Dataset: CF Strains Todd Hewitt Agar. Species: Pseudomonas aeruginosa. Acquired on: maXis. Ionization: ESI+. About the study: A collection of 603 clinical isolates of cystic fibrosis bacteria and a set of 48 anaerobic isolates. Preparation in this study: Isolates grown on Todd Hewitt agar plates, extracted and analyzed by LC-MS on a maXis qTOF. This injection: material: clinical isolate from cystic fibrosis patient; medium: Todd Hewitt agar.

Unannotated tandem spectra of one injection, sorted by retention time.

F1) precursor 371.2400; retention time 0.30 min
| m/z | rel. int. |
|---|---|
| 118.086 | 676 |
| 125.070 | 52 |
| 140.069 | 63 |
| 167.118 | 128 |
| 180.115 | 58 |
| 191.076 | 175 |
| 194.020 | 51 |
| 194.129 | 96 |
| 195.113 | 907 |
| 196.116 | 96 |
| 212.135 | 79 |
| 237.135 | 58 |
| 254.161 | 999 |
| 255.164 | 140 |

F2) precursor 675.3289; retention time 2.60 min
| m/z | rel. int. |
|---|---|
| 171.827 | 60 |
| 199.107 | 72 |
| 226.122 | 137 |
| 241.129 | 75 |
| 269.120 | 74 |
| 270.128 | 62 |
| 270.331 | 67 |
| 276.119 | 60 |
| 299.037 | 61 |
| 308.160 | 75 |
| 658.306 | 103 |
| 658.372 | 68 |
| 659.295 | 80 |
| 675.330 | 999 |

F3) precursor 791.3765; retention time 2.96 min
| m/z | rel. int. |
|---|---|
| 187.144 | 318 |
| 215.139 | 999 |
| 217.082 | 329 |
| 244.093 | 358 |
| 316.183 | 430 |
| 413.206 | 243 |
| 417.195 | 349 |
| 431.213 | 882 |
| 445.191 | 314 |
| 502.286 | 419 |
| 530.282 | 739 |
| 577.245 | 439 |
| 659.320 | 315 |
| 791.373 | 704 |

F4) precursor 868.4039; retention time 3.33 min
| m/z | rel. int. |
|---|---|
| 229.155 | 394 |
| 324.157 | 442 |
| 346.160 | 729 |
| 350.173 | 350 |
| 437.238 | 350 |
| 457.261 | 326 |
| 472.240 | 467 |
| 522.218 | 999 |
| 551.289 | 400 |
| 635.303 | 382 |
| 653.362 | 328 |
| 670.348 | 645 |
| 683.368 | 348 |
| 868.400 | 302 |

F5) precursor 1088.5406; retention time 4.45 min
| m/z | rel. int. |
|---|---|
| 261.124 | 164 |
| 274.091 | 251 |
| 374.209 | 182 |
| 376.184 | 999 |
| 377.186 | 418 |
| 453.207 | 226 |
| 454.199 | 160 |
| 600.281 | 683 |
| 601.281 | 226 |
| 602.261 | 213 |
| 713.354 | 606 |
| 714.352 | 532 |
| 715.367 | 282 |
| 973.482 | 165 |

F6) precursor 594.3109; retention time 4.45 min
| m/z | rel. int. |
|---|---|
| 120.080 | 80 |
| 120.970 | 64 |
| 213.156 | 78 |
| 229.153 | 73 |
| 244.130 | 251 |
| 245.113 | 999 |
| 314.185 | 66 |
| 342.182 | 95 |
| 343.182 | 62 |
| 428.358 | 62 |
| 455.268 | 73 |
| 457.273 | 87 |
| 583.325 | 260 |
| 584.327 | 99 |

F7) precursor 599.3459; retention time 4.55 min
| m/z | rel. int. |
|---|---|
| 120.080 | 112 |
| 197.129 | 174 |
| 214.097 | 129 |
| 217.131 | 146 |
| 230.113 | 297 |
| 279.167 | 153 |
| 284.106 | 114 |
| 331.160 | 252 |
| 342.180 | 120 |
| 376.224 | 216 |
| 377.222 | 129 |
| 412.250 | 152 |
| 473.275 | 999 |
| 474.281 | 307 |

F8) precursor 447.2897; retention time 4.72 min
| m/z | rel. int. |
|---|---|
| 133.062 | 127 |
| 143.996 | 181 |
| 149.028 | 159 |
| 169.143 | 138 |
| 173.125 | 119 |
| 192.103 | 123 |
| 214.082 | 127 |
| 242.123 | 121 |
| 243.030 | 119 |
| 249.148 | 140 |
| 269.074 | 163 |
| 274.962 | 134 |
| 436.667 | 144 |
| 447.291 | 999 |

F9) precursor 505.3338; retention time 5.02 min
| m/z | rel. int. |
|---|---|
| 102.054 | 77 |
| 115.036 | 96 |
| 132.076 | 80 |
| 201.044 | 87 |
| 229.086 | 75 |
| 248.920 | 71 |
| 301.082 | 79 |
| 311.260 | 72 |
| 325.056 | 85 |
| 358.237 | 71 |
| 365.057 | 84 |
| 409.018 | 73 |
| 487.198 | 95 |
| 505.331 | 999 |

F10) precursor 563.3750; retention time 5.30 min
| m/z | rel. int. |
|---|---|
| 107.934 | 93 |
| 131.005 | 109 |
| 167.084 | 101 |
| 203.172 | 99 |
| 258.914 | 101 |
| 274.887 | 91 |
| 278.150 | 111 |
| 298.185 | 93 |
| 322.892 | 103 |
| 350.235 | 91 |
| 424.512 | 99 |
| 434.105 | 103 |
| 524.225 | 91 |
| 563.375 | 999 |

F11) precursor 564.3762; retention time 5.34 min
| m/z | rel. int. |
|---|---|
| 136.018 | 244 |
| 142.998 | 257 |
| 175.106 | 257 |
| 261.113 | 283 |
| 269.999 | 292 |
| 340.985 | 257 |
| 377.966 | 266 |
| 390.839 | 266 |
| 398.080 | 300 |
| 414.869 | 304 |
| 434.482 | 304 |
| 502.597 | 300 |
| 562.449 | 257 |
| 564.376 | 999 |

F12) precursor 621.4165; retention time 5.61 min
| m/z | rel. int. |
|---|---|
| 102.054 | 101 |
| 151.012 | 101 |
| 159.131 | 99 |
| 175.030 | 102 |
| 212.915 | 96 |
| 220.869 | 104 |
| 293.222 | 96 |
| 313.689 | 99 |
| 411.124 | 105 |
| 412.019 | 97 |
| 455.011 | 126 |
| 526.491 | 113 |
| 540.047 | 126 |
| 621.419 | 999 |
